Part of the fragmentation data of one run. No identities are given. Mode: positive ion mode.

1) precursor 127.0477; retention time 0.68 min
mz_values = [84.959, 85.963, 88.992, 95.967, 127.049]
intensity_values = [50, 6, 8, 4, 100]

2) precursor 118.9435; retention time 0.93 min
mz_values = [78.984, 96.995, 113.025, 118.942]
intensity_values = [51, 100, 76, 86]

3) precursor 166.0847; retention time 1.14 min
mz_values = [84.959, 102.969, 103.051, 118.942, 120.079, 121.085, 124.091, 125.988, 138.095, 143.994, 146.999, 149.058, 166.083]
intensity_values = [18, 4, 5, 6, 100, 5, 16, 8, 4, 3, 5, 5, 39]

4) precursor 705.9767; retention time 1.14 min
mz_values = [83.021, 83.060, 84.958, 204.973, 208.967, 227.907, 298.847, 317.951, 327.951, 330.814, 352.033, 353.956, 407.870, 457.984, 460.182, 482.833, 483.198, 492.782, 494.759, 541.067, 558.857, 582.011, 593.979, 598.801, 602.001, 613.901, 644.016, 645.027, 681.011, 685.976, 691.685, 705.987]
intensity_values = [8, 8, 11, 9, 8, 13, 7, 8, 8, 9, 7, 6, 15, 8, 11, 8, 6, 8, 7, 11, 8, 7, 13, 7, 9, 6, 100, 15, 8, 7, 7, 63]

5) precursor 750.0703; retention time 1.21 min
mz_values = [126.029, 127.087, 129.051, 130.054, 176.039, 206.013, 234.928, 311.951, 363.283, 379.861, 399.045, 451.778, 551.436, 556.711, 563.927, 595.877, 596.831, 622.030, 627.964, 642.505, 644.020, 648.076, 652.594, 664.041, 689.742, 705.091, 705.976, 709.916, 728.943, 730.961, 731.820]
intensity_values = [5, 5, 100, 18, 5, 6, 3, 5, 4, 3, 4, 4, 5, 3, 5, 3, 5, 5, 5, 6, 9, 4, 4, 6, 4, 3, 12, 3, 3, 5, 4]

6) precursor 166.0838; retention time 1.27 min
mz_values = [84.961, 92.009, 120.081, 124.091, 125.080, 125.983, 131.044, 132.044, 146.938, 149.067, 166.087]
intensity_values = [18, 6, 100, 7, 6, 7, 7, 4, 6, 9, 34]

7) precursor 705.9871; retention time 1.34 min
mz_values = [84.959, 290.043, 298.001, 311.953, 376.964, 450.446, 458.861, 475.991, 479.879, 536.753, 538.678, 591.436, 601.907, 603.943, 612.855, 622.035, 623.033, 637.964, 644.015, 644.873, 685.981, 705.986]
intensity_values = [9, 6, 8, 5, 6, 6, 7, 5, 5, 5, 7, 7, 11, 5, 6, 16, 9, 6, 100, 7, 7, 34]

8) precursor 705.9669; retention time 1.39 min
mz_values = [115.036, 213.058, 214.996, 241.011, 254.931, 327.984, 364.938, 368.071, 511.805, 519.291, 519.990, 529.115, 538.026, 562.198, 576.802, 582.012, 602.034, 624.996, 644.008, 644.814, 645.008, 646.049, 654.445, 660.915, 667.810, 671.672, 696.986]
intensity_values = [7, 7, 7, 6, 7, 8, 5, 6, 5, 6, 5, 8, 8, 9, 10, 12, 15, 9, 100, 6, 17, 10, 6, 10, 7, 5, 5]

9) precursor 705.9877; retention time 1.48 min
mz_values = [84.909, 266.926, 317.175, 362.845, 386.968, 419.036, 435.977, 455.986, 526.970, 562.005, 583.005, 585.922, 594.359, 600.666, 601.999, 603.918, 622.033, 623.040, 644.011, 645.017, 646.028, 666.994, 689.019]
intensity_values = [4, 5, 4, 7, 5, 4, 4, 4, 5, 4, 4, 6, 5, 3, 8, 6, 4, 4, 100, 17, 4, 3, 5]

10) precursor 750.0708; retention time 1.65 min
mz_values = [129.051, 129.076, 194.980, 352.960, 424.045, 463.447, 473.880, 480.796, 508.127, 547.392, 547.869, 566.730, 570.940, 622.026, 641.999, 643.996, 646.299, 663.099, 703.802, 705.991, 729.895]
intensity_values = [100, 6, 7, 7, 10, 7, 8, 8, 10, 12, 7, 7, 8, 17, 7, 16, 5, 6, 10, 5, 7]

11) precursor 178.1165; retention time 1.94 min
mz_values = [104.007, 108.989, 119.048, 132.004, 145.944, 149.019, 155.045, 166.984]
intensity_values = [32, 46, 100, 42, 58, 74, 49, 44]

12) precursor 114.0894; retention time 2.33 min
mz_values = [85.030, 90.947, 108.960, 114.091]
intensity_values = [8, 22, 7, 100]

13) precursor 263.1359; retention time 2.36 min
mz_values = [261.130, 263.135]
intensity_values = [100, 27]

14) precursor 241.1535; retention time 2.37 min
mz_values = [89.061, 90.064, 91.065, 107.069, 109.078, 113.051, 124.096, 132.074, 133.085, 134.066, 134.089, 135.087, 141.969, 151.095, 159.047, 160.111, 177.109, 178.116, 195.129, 206.081, 222.076, 222.130, 238.029, 239.144, 241.152]
intensity_values = [100, 39, 9, 6, 4, 3, 6, 3, 55, 4, 58, 8, 4, 28, 6, 6, 12, 16, 12, 7, 4, 4, 6, 4, 19]

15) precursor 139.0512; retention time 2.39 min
mz_values = [83.046, 105.924, 113.036, 116.972, 118.920, 120.045, 126.043, 127.050, 135.050, 139.050]
intensity_values = [5, 7, 3, 4, 5, 4, 23, 9, 8, 100]

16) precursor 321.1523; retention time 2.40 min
mz_values = [99.871, 133.103, 163.116, 181.055, 185.023, 249.071, 261.153, 277.095, 290.141, 301.115, 303.140, 304.140, 307.814, 309.996, 318.981, 319.129, 321.152]
intensity_values = [2, 2, 2, 2, 2, 2, 2, 12, 2, 4, 51, 6, 2, 2, 2, 2, 100]

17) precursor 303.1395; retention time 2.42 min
mz_values = [81.031, 84.959, 95.086, 172.078, 173.051, 184.093, 200.009, 201.096, 202.082, 203.080, 203.993, 204.087, 212.114, 212.875, 216.053, 225.098, 241.075, 243.048, 259.113, 287.100, 290.091, 296.074, 301.140]
intensity_values = [49, 83, 86, 63, 91, 57, 77, 71, 94, 49, 86, 69, 71, 66, 51, 57, 66, 54, 60, 74, 60, 57, 100]

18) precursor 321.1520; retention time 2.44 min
mz_values = [169.128, 180.105, 198.025, 214.065, 256.016, 259.985, 272.956, 294.130, 303.141, 303.301, 304.141, 305.145, 319.094, 319.128, 319.225, 321.152]
intensity_values = [3, 3, 3, 3, 2, 2, 2, 2, 70, 4, 7, 3, 2, 10, 3, 100]

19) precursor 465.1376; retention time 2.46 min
mz_values = [115.956, 116.066, 133.028, 147.063, 150.055, 152.065, 155.068, 183.044, 185.083, 244.874, 254.086, 254.917, 259.031, 283.112, 292.992, 305.156, 308.022, 310.888, 314.001, 316.974, 319.088, 329.066, 353.042, 361.152, 367.077, 367.151, 389.033, 398.037, 403.732, 421.117, 427.136, 429.668, 450.194, 463.074, 463.153, 465.136]
intensity_values = [7, 7, 7, 6, 7, 9, 7, 5, 6, 6, 6, 8, 7, 6, 9, 6, 6, 7, 8, 6, 6, 7, 5, 7, 5, 6, 8, 5, 6, 6, 6, 7, 8, 9, 8, 100]

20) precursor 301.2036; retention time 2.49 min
mz_values = [89.060, 133.085, 177.111, 239.149, 283.175, 284.178]
intensity_values = [31, 19, 12, 5, 100, 11]

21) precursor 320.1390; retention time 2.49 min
mz_values = [84.962, 131.088, 161.067, 163.108, 174.118, 182.080, 195.927, 199.101, 199.178, 203.008, 207.052, 208.025, 213.991, 215.133, 216.040, 216.085, 216.945, 218.274, 218.784, 233.027, 233.072, 237.004, 251.084, 252.989, 261.126, 264.119, 275.111, 302.098, 302.126, 303.147, 320.141]
intensity_values = [5, 18, 20, 5, 9, 5, 6, 10, 7, 10, 7, 8, 9, 5, 7, 8, 8, 10, 5, 5, 5, 7, 13, 11, 14, 5, 44, 5, 7, 21, 100]

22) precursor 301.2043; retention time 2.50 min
mz_values = [89.059, 133.085, 177.112, 283.175, 284.179]
intensity_values = [23, 25, 12, 100, 14]

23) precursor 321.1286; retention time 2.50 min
mz_values = [261.132, 319.136, 321.131]
intensity_values = [7, 100, 18]

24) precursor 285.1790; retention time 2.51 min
mz_values = [89.059, 90.063, 133.085, 134.090, 177.111, 178.115, 195.126, 239.150, 283.173, 285.177]
intensity_values = [100, 13, 56, 18, 18, 8, 7, 6, 40, 6]

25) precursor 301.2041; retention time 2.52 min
mz_values = [89.059, 133.086, 177.111, 239.148, 283.174, 284.178]
intensity_values = [33, 28, 13, 4, 100, 13]

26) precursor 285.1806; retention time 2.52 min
mz_values = [89.059, 90.061, 107.072, 133.084, 134.089, 177.111, 178.116, 221.138, 239.149, 240.159, 283.173, 285.179]
intensity_values = [100, 9, 3, 51, 21, 19, 14, 4, 11, 4, 33, 4]

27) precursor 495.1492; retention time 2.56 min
mz_values = [159.091, 190.044, 193.050, 195.054, 215.077, 235.126, 237.040, 259.000, 290.921, 296.724, 303.150, 354.087, 356.988, 363.122, 369.190, 375.193, 379.209, 391.035, 393.201, 409.943, 413.138, 414.793, 417.076, 428.083, 433.997, 436.279, 436.519, 451.119, 451.223, 475.154, 475.205, 481.057, 483.813, 493.104, 495.149]
intensity_values = [4, 6, 6, 8, 3, 4, 4, 5, 4, 4, 6, 5, 3, 6, 6, 10, 4, 6, 4, 3, 4, 4, 5, 7, 6, 4, 4, 4, 5, 5, 5, 6, 6, 4, 100]

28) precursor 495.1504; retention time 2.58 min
mz_values = [82.943, 105.070, 119.078, 120.079, 170.035, 181.013, 199.091, 201.090, 205.066, 218.972, 220.104, 223.031, 231.103, 234.996, 243.124, 255.130, 267.121, 299.004, 307.064, 327.139, 329.105, 367.753, 370.083, 374.044, 375.199, 377.331, 412.496, 452.200, 455.858, 458.537, 473.151, 475.901, 476.985, 492.138, 493.171, 495.146]
intensity_values = [3, 2, 4, 3, 4, 3, 3, 3, 2, 2, 3, 2, 4, 3, 2, 2, 3, 5, 3, 3, 2, 3, 3, 4, 12, 3, 3, 3, 3, 5, 4, 3, 6, 2, 5, 100]

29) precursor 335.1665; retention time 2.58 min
mz_values = [81.034, 95.062, 115.058, 154.088, 162.091, 171.154, 182.061, 191.087, 221.049, 227.204, 254.941, 259.102, 267.088, 273.079, 296.130, 297.098, 299.053, 303.142, 318.146, 333.110, 333.161, 335.168]
intensity_values = [5, 4, 5, 5, 6, 7, 5, 7, 8, 5, 3, 9, 5, 5, 6, 6, 8, 20, 6, 17, 4, 100]

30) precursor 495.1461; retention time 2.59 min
mz_values = [167.936, 178.175, 181.133, 192.893, 211.060, 214.074, 222.120, 225.043, 243.121, 281.096, 310.125, 315.146, 316.113, 317.067, 327.815, 341.208, 357.246, 374.033, 375.094, 375.201, 375.939, 376.121, 398.217, 415.181, 438.216, 456.092, 460.152, 466.818, 471.197, 472.091, 475.169, 490.560, 492.248, 493.120, 493.276, 495.149]
intensity_values = [4, 3, 5, 4, 2, 5, 3, 3, 3, 3, 3, 3, 3, 3, 3, 5, 4, 3, 2, 23, 3, 4, 4, 3, 4, 5, 3, 2, 4, 4, 3, 4, 3, 2, 5, 100]

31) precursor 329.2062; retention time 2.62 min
mz_values = [89.059, 90.063, 133.085, 134.090, 177.111, 178.113, 221.137, 239.149, 283.175, 327.200]
intensity_values = [97, 6, 100, 8, 38, 4, 8, 8, 6, 88]

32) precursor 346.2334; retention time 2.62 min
mz_values = [89.060, 133.085, 134.089, 177.112, 183.079, 221.137, 239.150, 283.175, 327.201, 328.203, 329.206, 344.227]
intensity_values = [47, 48, 5, 20, 3, 6, 4, 3, 100, 32, 5, 5]

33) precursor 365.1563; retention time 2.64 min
mz_values = [305.156, 363.162, 365.158]
intensity_values = [11, 100, 17]

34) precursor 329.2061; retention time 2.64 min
mz_values = [89.059, 90.063, 133.085, 134.089, 177.111, 178.115, 221.137, 239.149, 283.174, 327.201, 329.206]
intensity_values = [92, 8, 100, 9, 38, 6, 7, 6, 7, 84, 4]

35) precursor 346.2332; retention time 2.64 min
mz_values = [89.059, 133.085, 134.089, 177.112, 178.114, 221.137, 239.149, 283.174, 327.200, 328.205, 329.205, 344.226]
intensity_values = [41, 45, 5, 17, 4, 5, 7, 3, 100, 33, 7, 5]

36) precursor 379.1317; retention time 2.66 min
mz_values = [163.027, 186.137, 207.053, 233.075, 251.080, 277.090, 319.131, 377.141, 379.135]
intensity_values = [7, 4, 4, 7, 5, 7, 13, 100, 85]

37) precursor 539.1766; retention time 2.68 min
mz_values = [217.089, 227.100, 228.015, 239.091, 243.125, 259.103, 265.111, 273.114, 273.990, 277.098, 288.145, 301.100, 325.098, 329.109, 362.025, 364.953, 375.165, 387.078, 393.209, 415.061, 419.219, 422.237, 437.244, 438.151, 439.105, 439.240, 458.121, 463.167, 474.029, 478.899, 480.265, 482.138, 506.022, 533.140, 537.146, 539.175]
intensity_values = [3, 5, 4, 4, 3, 3, 4, 4, 3, 3, 4, 3, 3, 4, 3, 4, 3, 3, 3, 4, 13, 3, 7, 5, 5, 3, 3, 5, 3, 3, 4, 3, 4, 5, 5, 100]

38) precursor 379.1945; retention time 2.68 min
mz_values = [159.013, 227.191, 251.080, 261.127, 277.089, 306.294, 313.138, 319.133, 320.141, 331.132, 355.161, 377.141, 379.195]
intensity_values = [4, 4, 4, 7, 4, 4, 3, 24, 9, 3, 4, 100, 18]

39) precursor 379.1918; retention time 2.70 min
mz_values = [131.002, 138.984, 142.073, 168.044, 183.049, 226.011, 229.123, 248.113, 251.044, 255.068, 268.087, 271.931, 275.133, 291.114, 294.821, 299.125, 331.142, 343.370, 347.166, 361.170, 377.140, 377.214, 379.192]
intensity_values = [5, 11, 9, 7, 4, 4, 5, 6, 6, 6, 5, 5, 5, 6, 6, 5, 8, 7, 7, 5, 71, 5, 100]

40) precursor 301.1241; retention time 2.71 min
mz_values = [86.096, 89.059, 133.084, 136.082, 142.087, 153.053, 164.044, 167.149, 194.971, 204.965, 213.928, 214.074, 215.022, 218.111, 219.001, 223.110, 235.965, 238.189, 249.010, 252.082, 253.052, 254.099, 263.152, 281.030, 282.127, 283.078, 293.265, 299.146, 301.123]
intensity_values = [8, 13, 13, 5, 5, 5, 4, 5, 5, 6, 5, 6, 5, 4, 7, 5, 7, 8, 6, 5, 8, 6, 5, 7, 5, 4, 5, 5, 100]

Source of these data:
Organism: Homo sapiens
Instrument: maXis impact HD
Study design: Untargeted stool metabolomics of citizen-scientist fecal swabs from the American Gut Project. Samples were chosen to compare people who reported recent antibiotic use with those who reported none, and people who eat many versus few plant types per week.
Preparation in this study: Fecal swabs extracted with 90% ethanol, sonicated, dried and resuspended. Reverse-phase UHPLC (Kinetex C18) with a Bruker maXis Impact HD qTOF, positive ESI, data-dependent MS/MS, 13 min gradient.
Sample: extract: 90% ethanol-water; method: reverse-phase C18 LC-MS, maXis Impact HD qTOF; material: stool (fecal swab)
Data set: American Gut Phase 1 - Metabolomics
